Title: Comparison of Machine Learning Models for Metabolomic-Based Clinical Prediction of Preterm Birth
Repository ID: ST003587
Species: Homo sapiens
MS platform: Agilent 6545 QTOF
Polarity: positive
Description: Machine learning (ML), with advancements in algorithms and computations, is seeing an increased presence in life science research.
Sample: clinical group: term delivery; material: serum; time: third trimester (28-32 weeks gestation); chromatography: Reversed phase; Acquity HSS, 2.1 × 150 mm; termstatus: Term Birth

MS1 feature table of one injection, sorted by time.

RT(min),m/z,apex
6.98,158.154,1.3e3
6.98,331.208,6.4e2
6.98,277.133,5.1e2
7.00,337.162,2.8e3
7.00,61.007,1.1e3
7.01,142.976,1.1e3
7.01,237.109,1.9e3
7.01,169.086,5.3e2
7.01,161.551,5.0e2
7.02,477.266,4.7e2
7.03,253.140,1.4e3
7.03,295.114,1.3e3
7.04,186.149,1.3e3
7.04,483.255,1.0e3
7.05,173.165,1.2e3
7.05,283.150,6.5e2
7.05,381.187,8.2e2
7.05,337.197,7.4e2
7.06,233.114,1.5e3
7.06,119.086,6.0e2
7.06,447.291,5.3e2
7.07,292.151,2.4e3
7.08,230.049,1.1e3
7.08,235.027,1.0e3
7.08,214.179,7.5e2
7.08,491.317,7.2e2
7.08,291.120,5.7e2
7.08,292.190,5.6e2
7.08,223.130,1.5e3
7.08,133.064,1.3e3
7.08,535.344,1.3e3
7.08,421.182,8.6e2
7.08,276.054,5.5e2
7.09,221.114,2.1e3
7.09,579.370,1.9e3
7.09,331.151,1.9e3
7.09,189.022,1.2e3
7.09,291.018,7.5e2
7.09,151.075,5.5e2
7.09,263.023,5.4e2
7.09,253.104,1.5e3
7.10,285.130,5.7e2
7.10,254.172,5.0e2
7.10,279.156,3.5e3
7.10,315.177,3.4e3
7.10,623.396,2.5e3
7.10,274.237,2.3e3
7.10,186.956,7.7e2
7.10,72.937,4.9e2
7.11,667.422,2.6e3
7.11,211.093,7.8e2
7.11,91.007,6.6e2
7.13,367.218,1.8e3
7.13,84.959,1.5e3
7.13,755.474,9.7e2
7.13,327.177,9.3e2
7.13,291.156,7.7e2
7.14,341.192,1.7e3
7.15,711.448,1.8e3
7.15,351.213,4.8e2
7.15,389.232,2.9e3
7.15,309.129,1.8e3
7.15,279.120,8.0e2
7.15,668.425,7.6e2
7.16,128.951,1.4e3
7.16,535.286,5.7e2
7.16,145.065,8.9e2
7.16,117.069,6.6e2
7.16,306.942,6.5e2
7.16,142.041,5.9e2
7.17,284.960,1.1e3
7.17,205.119,9.3e2
7.17,799.500,5.9e2
7.17,308.939,5.4e2
7.18,411.245,2.9e3
7.18,295.069,1.7e3
7.18,286.957,9.3e2
7.18,400.254,4.8e2
7.18,209.114,3.0e3
7.18,381.187,1.2e3
7.18,376.126,6.8e2
7.18,444.280,5.5e2
7.18,185.569,4.8e2
7.19,157.070,3.5e3
7.19,571.343,2.7e3
7.19,433.259,2.7e3
7.19,313.132,2.5e3
7.19,593.326,1.6e3
7.19,320.182,1.5e3
7.19,294.158,1.2e3
7.19,382.144,1.2e3
7.19,455.772,1.2e3
7.19,239.163,8.5e2
7.19,328.096,7.0e2
7.19,125.096,5.8e2
7.19,587.309,5.6e2
7.19,158.154,1.9e3
7.19,227.059,1.4e3
7.19,171.102,6.4e2
7.19,404.126,5.1e2
7.20,301.198,2.6e3
7.20,359.137,1.1e3
7.20,398.108,6.4e2
7.20,254.247,5.3e2
7.20,329.102,5.2e2
7.20,455.271,2.4e3
7.20,626.351,5.2e2
7.20,345.203,5.1e2
7.20,452.794,5.0e2
7.21,373.218,1.9e3
7.21,321.166,6.3e2
7.21,422.267,6.0e2
7.21,477.285,2.0e3
7.21,244.263,4.8e2
7.22,324.213,9.7e2
7.22,521.812,7.1e2
7.22,252.634,6.0e2
7.22,430.780,4.8e2
7.23,499.297,1.7e3
7.23,488.299,1.4e3
7.23,466.313,1.1e3
7.23,223.096,9.5e2
7.23,353.193,7.2e2
7.24,181.086,1.0e3
7.24,521.311,1.4e3
7.24,543.323,8.8e2
7.24,195.138,5.7e2
7.24,318.075,5.4e2
7.25,266.145,1.8e3
7.25,391.207,1.0e3
7.25,313.161,8.5e2
7.25,225.110,5.3e2
7.25,359.183,4.9e2
7.25,170.083,2.0e3
7.25,248.117,8.6e2
7.25,565.337,6.5e2
7.25,375.219,5.6e2
7.25,531.282,4.9e2
7.26,172.028,2.3e3
7.26,339.177,2.2e3
7.26,150.072,1.7e3
7.26,313.096,1.6e3
7.26,538.252,1.2e3
7.26,109.101,1.1e3
7.26,459.291,6.8e2
7.26,270.166,6.7e2
7.26,112.991,5.9e2
7.26,371.098,5.8e2
7.26,521.262,2.1e3
7.26,188.000,1.7e3
7.26,57.069,1.6e3
7.26,233.114,1.4e3
7.26,327.140,1.3e3
7.26,230.144,1.2e3
7.26,246.118,8.8e2
7.26,175.080,7.6e2
7.26,285.166,6.7e2
7.26,145.122,6.2e2
7.26,388.088,6.2e2
7.26,364.116,5.4e2
7.26,275.120,4.9e2
7.26,349.200,4.9e2
7.26,349.159,4.7e2
7.27,490.221,1.3e3
7.27,405.078,9.1e2
7.27,345.223,1.7e3
7.27,255.115,9.5e2
7.27,190.000,6.2e2
7.28,249.146,1.7e3
7.28,283.150,1.1e3
7.29,249.109,1.1e3
7.29,208.170,7.5e2
7.29,191.105,6.0e2
7.29,325.161,5.9e2
7.29,500.253,5.3e2
7.30,265.177,2.3e3
7.30,386.252,1.5e3
7.30,499.250,2.0e3
7.30,157.083,6.6e2
7.30,418.235,6.5e2
7.31,96.960,6.8e2
7.31,462.261,5.8e2
7.31,247.130,3.2e3
7.31,389.249,3.0e3
7.31,295.070,2.3e3
7.31,440.248,5.8e2
7.31,484.273,5.4e2
7.32,433.275,2.3e3
7.32,219.099,7.9e2
7.32,410.288,6.7e2
7.32,70.991,5.5e2
7.34,193.120,1.9e3
7.34,329.194,9.8e2
7.35,163.075,3.2e3
7.35,477.300,1.4e3
7.35,105.033,9.7e2
7.35,353.190,6.1e2
7.36,239.127,3.5e3
7.36,499.230,1.3e3
7.36,69.994,1.1e3
